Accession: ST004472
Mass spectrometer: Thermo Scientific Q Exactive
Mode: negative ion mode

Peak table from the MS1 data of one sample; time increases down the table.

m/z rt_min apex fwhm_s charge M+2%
673.991 15.08 4.7e4 7 - -
592.027 15.09 3.0e5 7 - -
140.994 15.09 2.8e5 5 - -
822.981 15.09 2.8e5 25 - -
729.974 15.09 1.8e5 3 - -
886.465 15.09 1.7e5 2 - -
636.492 15.09 1.6e5 7 - -
623.982 15.09 1.4e5 8 - -
375.178 15.09 1.3e5 16 - -
141.235 15.10 2.0e5 7 - -
404.003 15.10 1.7e5 13 - -
920.545 15.10 6.5e4 2 - -
746.984 15.10 6.3e4 6 - -
676.993 15.11 2.3e5 3 - -
587.475 15.11 1.8e5 3 - -
513.488 15.11 1.3e5 11 - -
804.463 15.11 1.3e5 6 - -
755.993 15.11 1.1e5 11 - -
705.985 15.11 6.5e4 6 - -
427.299 15.11 4.9e4 8 - -
803.961 15.12 2.7e5 7 - -
885.964 15.12 2.4e5 2 - -
874.484 15.12 2.3e5 6 - -
444.984 15.12 2.0e5 3 - -
82.002 15.12 1.5e5 4 - -
884.955 15.12 1.5e5 3 - -
344.810 15.12 1.5e5 20 - -
140.837 15.12 1.4e5 4 - -
633.978 15.12 9.2e4 2 - -
648.472 15.12 7.1e4 8 - -
895.016 15.12 6.7e4 8 - -
280.978 15.13 2.3e5 6 - -
688.973 15.13 2.0e5 7 - -
203.032 15.13 1.5e5 3 - -
699.501 15.13 1.3e5 8 - -
140.838 15.13 1.3e5 10 - -
504.995 15.13 6.4e4 15 - -
617.499 15.13 5.8e4 5 - -
82.003 15.14 2.2e5 11 - -
141.048 15.14 2.1e5 7 - -
554.990 15.14 1.6e5 3 - -
763.462 15.14 1.3e5 7 2 -
305.857 15.14 1.2e5 4 - -
141.089 15.14 8.6e4 27 - -
282.975 15.14 7.6e4 12 - -
650.012 15.14 7.6e4 8 - -
966.957 15.14 7.3e4 5 - -
99.038 15.14 7.1e4 19 - -
426.737 15.14 4.5e4 12 - -
792.482 15.15 3.1e5 11 - -
157.011 15.15 2.4e5 6 - -
715.981 15.15 1.6e5 5 - -
140.990 15.15 1.2e5 5 - -
432.047 15.15 8.3e4 14 - -
471.985 15.15 6.8e4 6 - -
810.525 15.15 6.2e4 5 - -
576.496 15.15 5.2e4 6 - -
635.991 15.16 3.5e5 12 - -
628.477 15.16 2.2e5 5 - -
956.487 15.16 1.7e5 4 - -
125.993 15.16 1.2e5 7 - -
364.978 15.16 7.2e4 6 - -
833.483 15.17 3.5e5 5 - -
751.481 15.17 3.0e5 7 2 -
494.994 15.17 2.1e5 3 - -
140.008 15.17 1.5e5 10 - -
621.997 15.17 1.1e5 6 - -
669.478 15.18 3.4e5 9 - -
874.485 15.18 3.1e5 4 - -
938.944 15.18 1.2e5 8 - -
305.081 15.19 1.4e5 4 - -
387.112 15.19 7.2e4 11 - -
874.986 15.19 6.2e4 5 - -
471.008 15.20 2.8e5 4 - -
717.017 15.20 2.2e5 3 - -
885.964 15.20 2.1e5 3 - -
374.005 15.20 1.3e5 3 - -
143.107 15.20 9.2e4 4 - -
892.527 15.20 7.2e4 5 - -
404.998 15.20 5.2e4 4 - -
97.026 15.21 6.8e4 4 - -
646.518 15.21 5.3e4 6 - -
741.004 15.22 4.6e5 33 - -
837.995 15.22 2.1e5 3 - -
141.054 15.22 1.4e5 4 - -
659.000 15.22 3.9e5 13 - -
140.910 15.22 1.3e5 17 - -
676.992 15.23 3.0e5 2 - -
985.507 15.23 2.8e5 6 - -
265.016 15.23 2.0e5 15 - -
209.999 15.23 1.4e5 6 - -
156.001 15.23 7.5e4 4 - -
781.003 15.24 3.2e5 3 - -
82.003 15.24 2.3e5 11 - -
987.011 15.24 2.2e5 5 - -
595.491 15.24 1.8e5 5 - -
305.083 15.24 1.8e5 8 - -
878.997 15.24 1.7e5 6 - -
851.524 15.24 1.6e5 3 - -
534.993 15.24 7.5e4 4 - -
97.026 15.24 7.4e4 4 - -
347.019 15.25 3.5e5 8 - -
674.980 15.25 1.4e5 4 - -
675.038 15.25 7.0e4 7 - -
955.986 15.26 3.7e5 6 - -
996.987 15.26 2.3e5 6 - -
728.521 15.27 1.7e5 4 - -
687.521 15.27 7.6e4 6 - -
710.980 15.27 7.4e4 4 - -
456.016 15.27 7.2e4 17 - -
140.992 15.28 4.6e5 12 - -
534.492 15.28 3.6e5 6 - -
967.967 15.28 2.7e5 4 - -
721.958 15.28 1.5e5 3 - -
554.490 15.28 8.6e4 6 - -
493.491 15.29 8.4e4 6 - -
703.512 15.29 6.6e4 3 - -
919.996 15.30 2.0e5 3 - -
915.485 15.31 2.1e5 11 - -
494.995 15.31 1.9e5 6 - -
183.013 15.31 9.2e4 4 - -
105.989 15.31 8.9e4 21 - -
605.015 15.32 2.0e5 6 - -
236.065 15.32 1.9e5 10 - -
961.004 15.32 8.6e4 4 - -
927.466 15.33 1.6e5 5 - -
769.523 15.33 1.4e5 8 - -
813.014 15.33 8.4e4 11 - -
227.086 15.33 8.2e4 12 - -
598.954 15.33 6.0e4 7 - -
155.032 15.34 2.8e5 7 - -
833.984 15.34 1.7e5 8 - -
140.008 15.34 1.6e5 4 - -
305.100 15.34 7.5e4 4 - -
223.058 15.35 8.9e4 23 - -
456.016 15.35 8.5e4 3 - -
586.998 15.35 7.1e4 12 - -
306.196 15.36 2.0e5 24 - -
798.545 15.36 2.0e5 3 - -
837.996 15.36 1.4e5 6 - -
224.130 15.36 9.6e4 37 - -
140.798 15.36 6.8e4 4 - -
646.018 15.37 3.5e5 3 - -
554.014 15.37 2.4e5 2 - -
224.999 15.37 1.7e5 4 - -
223.916 15.37 1.2e5 34 - -
80.925 15.37 5.4e4 11 - -
140.992 15.37 3.9e5 4 - -
140.989 15.37 2.7e5 6 - -
141.044 15.37 2.6e5 6 - -
851.526 15.37 2.3e5 8 - -
511.025 15.37 2.2e5 3 - -
141.124 15.37 1.7e5 7 - -
141.195 15.37 1.6e5 3 - -
754.975 15.37 7.9e4 3 - -
181.087 15.37 7.5e4 11 - -
833.483 15.38 2.9e5 8 - -
429.022 15.38 2.8e5 5 - -
140.985 15.38 2.4e5 8 - -
587.475 15.38 1.6e5 7 - -
608.990 15.38 1.4e5 2 - -
757.544 15.38 9.3e4 4 - -
72.072 15.38 6.1e4 6 - -
101.061 15.39 2.4e5 9 - -
996.984 15.39 1.7e5 7 - -
222.981 15.39 1.6e5 2 - -
142.966 15.39 8.3e4 9 - -
140.838 15.39 7.6e4 4 - -
673.027 15.40 3.0e5 7 - -
140.981 15.40 1.7e5 5 - -
751.982 15.40 9.9e4 2 - -
122.033 15.40 7.6e4 6 - -
280.978 15.41 3.2e5 7 - -
632.531 15.41 3.1e5 22 - -
82.003 15.41 2.7e5 4 - -
554.039 15.42 3.8e5 13 - -
126.905 15.42 3.2e5 5 - -
785.014 15.42 2.8e5 12 - -
863.005 15.42 2.4e5 4 - -
140.008 15.42 2.4e5 5 - -
810.525 15.42 2.2e5 5 - -
701.022 15.42 1.8e5 6 - -
504.996 15.42 9.2e4 8 - -
129.055 15.42 8.7e4 17 - -
104.035 15.42 7.1e4 6 - -
744.012 15.43 3.8e5 6 - -
124.001 15.43 3.6e5 7 - -
304.966 15.43 8.4e4 12 - -
180.932 15.43 6.9e4 11 - -
636.042 15.44 3.5e5 11 - -
304.962 15.44 1.9e5 16 - -
456.009 15.45 7.9e4 5 - -
143.107 15.46 1.9e5 5 - -
121.014 15.46 1.6e5 3 - -
563.513 15.46 1.6e5 8 - -
874.986 15.46 8.3e4 6 - -
292.011 15.47 2.6e5 4 - -
551.448 15.48 4.2e5 22 - -
280.978 15.48 2.9e5 7 - -
576.997 15.48 2.6e5 2 - -
444.984 15.48 2.5e5 4 - -
714.430 15.48 2.3e5 16 - -
456.017 15.48 1.6e5 7 - -
687.520 15.48 1.0e5 8 - -
141.055 15.48 9.0e4 13 - -
141.196 15.48 8.5e4 3 - -
744.012 15.49 4.1e5 8 2 -
874.484 15.49 3.0e5 16 - -
826.014 15.49 3.0e5 6 - -
908.016 15.49 2.3e5 6 - -
97.026 15.49 6.3e4 20 - -
715.645 15.50 2.4e5 10 - -
203.032 15.50 1.9e5 3 - -
892.527 15.50 1.9e5 6 - -
714.422 15.50 1.6e5 8 - -
374.013 15.50 1.6e5 9 - -
920.501 15.50 9.6e4 3 - -
74.024 15.50 6.2e4 4 - -
70.358 15.50 5.7e4 2 - -
944.506 15.51 4.4e5 7 - -
158.939 15.51 2.2e5 7 - -
691.185 15.51 2.0e5 24 - -
292.003 15.51 1.7e5 6 - -
343.001 15.51 5.6e4 3 - -
769.524 15.51 2.5e5 4 - -
116.928 15.51 2.3e5 4 - -
826.514 15.51 1.5e5 2 - -
364.978 15.51 9.2e4 6 - -
905.009 15.52 3.6e5 10 - -
897.496 15.52 3.6e5 37 - -
956.487 15.52 3.6e5 4 - -
710.480 15.52 3.1e5 7 - -
933.529 15.52 2.3e5 3 - -
669.478 15.52 2.3e5 3 - -
822.982 15.52 2.1e5 3 - -
962.550 15.52 1.1e5 7 - -
961.499 15.52 9.2e4 7 - -
703.011 15.53 3.6e5 3 2 -
674.538 15.53 3.4e5 8 - -
662.009 15.53 3.0e5 15 - -
619.019 15.53 3.0e5 6 - -
919.998 15.53 2.3e5 3 - -
715.652 15.53 2.1e5 12 - -
504.995 15.53 1.8e5 6 - -
374.005 15.53 1.8e5 7 - -
751.982 15.53 9.6e4 3 - -
85.595 15.53 8.7e4 20 - -
921.046 15.54 4.5e5 8 - -
873.983 15.54 4.3e5 10 - -
537.016 15.54 4.1e5 8 - -
563.012 15.54 4.0e5 8 - -
985.508 15.54 3.6e5 4 - -
632.524 15.54 3.5e5 16 - -
633.538 15.54 3.0e5 18 - -
949.020 15.54 2.0e5 7 - -
577.547 15.54 1.7e5 5 - -
586.998 15.54 6.4e4 4 - -
72.072 15.54 5.7e4 4 - -
633.546 15.55 3.3e5 19 - -
362.981 15.55 3.3e5 3 - -
82.003 15.55 2.9e5 3 - -
945.009 15.55 2.0e5 4 - -
387.787 15.55 1.8e5 21 - -
319.038 15.55 8.4e4 7 - -
212.090 15.55 7.9e4 11 - -
140.992 15.56 4.3e5 11 - -
687.019 15.56 4.1e5 5 - -
908.519 15.56 3.0e5 2 - -
621.008 15.56 3.0e5 3 - -
813.015 15.56 2.0e5 4 - -
800.048 15.56 2.0e5 7 - -
882.051 15.56 8.6e4 6 - -
838.496 15.56 8.3e4 4 - -
308.030 15.57 4.0e5 11 - -
731.011 15.57 3.4e5 6 - -
942.997 15.57 2.3e5 4 - -
785.514 15.57 2.2e5 6 - -
987.012 15.57 2.2e5 3 - -
927.968 15.57 1.8e5 3 - -
949.519 15.57 9.5e4 6 - -
554.005 15.57 8.0e4 3 - -
304.945 15.57 7.0e4 6 - -
225.026 15.58 3.9e5 5 - -
860.994 15.58 3.3e5 8 - -
472.003 15.58 2.5e5 7 - -
511.025 15.58 2.2e5 2 - -
226.027 15.58 2.2e5 8 - -
141.053 15.58 2.0e5 9 - -
265.016 15.58 2.0e5 9 - -
486.006 15.58 2.0e5 6 - -
209.999 15.58 1.6e5 19 - -
918.978 15.58 6.8e4 5 - -
142.073 15.59 4.4e5 25 - -
553.988 15.59 3.9e5 6 - -
792.483 15.59 2.9e5 6 - -
616.997 15.59 2.7e5 5 - -
803.961 15.59 2.5e5 4 - -
82.003 15.59 2.3e5 3 - -
763.462 15.59 8.5e4 5 - -
688.973 15.60 1.5e5 4 - -
595.490 15.60 1.1e5 4 - -
140.999 15.61 3.6e5 10 - -
140.986 15.61 2.7e5 13 - -
141.235 15.61 1.9e5 4 - -
115.076 15.61 1.8e5 4 - -
140.798 15.61 1.8e5 7 - -
442.992 15.61 1.6e5 5 - -
710.980 15.61 1.3e5 2 - -
967.964 15.61 1.3e5 3 - -
322.000 15.61 7.2e4 5 - -
493.491 15.61 6.5e4 6 - -
586.973 15.62 3.6e5 8 - -
594.989 15.62 3.6e5 7 - -
628.476 15.62 2.9e5 4 - -
471.008 15.62 2.6e5 5 - -
884.955 15.62 1.9e5 4 - -
345.219 15.62 1.8e5 8 - -
676.992 15.62 1.8e5 5 - -
149.055 15.62 1.7e5 19 - -
224.999 15.62 1.6e5 12 - -
181.086 15.62 1.3e5 3 - -
729.975 15.62 1.2e5 3 - -
263.148 15.62 1.1e5 7 - -
672.969 15.62 1.1e5 7 - -
658.975 15.63 4.2e5 5 - -
512.985 15.63 2.7e5 6 - -
751.481 15.63 1.8e5 4 - -
140.838 15.63 1.4e5 4 - -
140.008 15.63 1.4e5 7 - -
639.955 15.63 1.3e5 3 - -
198.975 15.63 1.0e5 4 - -
141.060 15.63 8.5e4 6 - -
307.997 15.64 4.1e5 12 - -
201.020 15.64 2.5e5 6 - -
635.991 15.64 2.3e5 5 - -
360.989 15.64 2.3e5 7 - -
352.213 15.64 1.6e5 7 - -
802.952 15.64 1.5e5 5 - -
344.811 15.64 1.4e5 13 - -
180.932 15.64 1.3e5 11 - -
606.970 15.64 1.2e5 4 - -
554.489 15.64 1.1e5 2 - -
74.023 15.64 1.1e5 9 - -
374.013 15.64 1.0e5 3 - -
340.990 15.64 5.7e4 6 - -
318.068 15.64 5.4e4 6 - -
966.959 15.64 4.5e4 5 - -
598.954 15.65 3.0e5 7 - -
238.994 15.65 2.9e5 7 - -
740.978 15.65 2.4e5 3 - -
721.959 15.65 2.2e5 3 - -
565.968 15.65 2.1e5 6 - -
504.970 15.65 2.1e5 5 - -
587.474 15.65 1.8e5 6 - -
576.972 15.65 1.8e5 5 - -
647.971 15.65 1.4e5 6 - -
524.966 15.65 1.1e5 5 - -
186.038 15.65 1.1e5 7 - -
524.995 15.65 1.0e5 5 - -
331.000 15.65 1.0e5 4 - -
545.971 15.65 3.5e5 5 - -
516.951 15.65 2.3e5 9 - -
255.233 15.65 1.7e5 152 - -
265.074 15.65 1.5e5 6 - -
590.967 15.65 1.4e5 5 - -
720.950 15.65 1.2e5 3 - -
262.877 15.65 1.2e5 5 - -
278.986 15.65 1.1e5 6 - -
412.991 15.65 1.0e5 14 - -
557.952 15.65 7.9e4 5 - -
109.041 15.65 7.4e4 3 - -
140.856 15.65 6.1e4 5 - -
225.994 15.66 4.2e5 17 - -
180.037 15.66 3.8e5 5 1 -
236.065 15.66 2.6e5 5 - -
197.048 15.66 2.3e5 8 - -
114.936 15.66 2.2e5 4 - -
137.027 15.66 1.7e5 3 - -
375.178 15.66 1.3e5 3 - -
101.006 15.66 1.1e5 5 - -
181.087 15.66 1.1e5 6 - -
345.221 15.66 1.1e5 2 - -
99.038 15.66 1.1e5 9 - -
546.473 15.66 9.2e4 5 - -
215.015 15.66 9.0e4 6 - -
263.149 15.66 8.5e4 6 - -
426.961 15.66 7.6e4 2 - -
425.004 15.66 7.5e4 5 - -
142.966 15.66 6.9e4 5 - -
786.921 15.66 6.8e4 3 - -
166.983 15.67 3.5e5 6 - -
89.024 15.67 3.3e5 10 - -
185.076 15.67 2.8e5 4 - -
247.984 15.67 2.3e5 12 - -
118.051 15.67 1.9e5 64 - -
104.035 15.67 1.5e5 3 - -
638.947 15.67 1.4e5 5 - -
343.001 15.67 1.3e5 10 - -
227.004 15.67 1.1e5 5 - -
235.181 15.67 9.7e4 6 - -
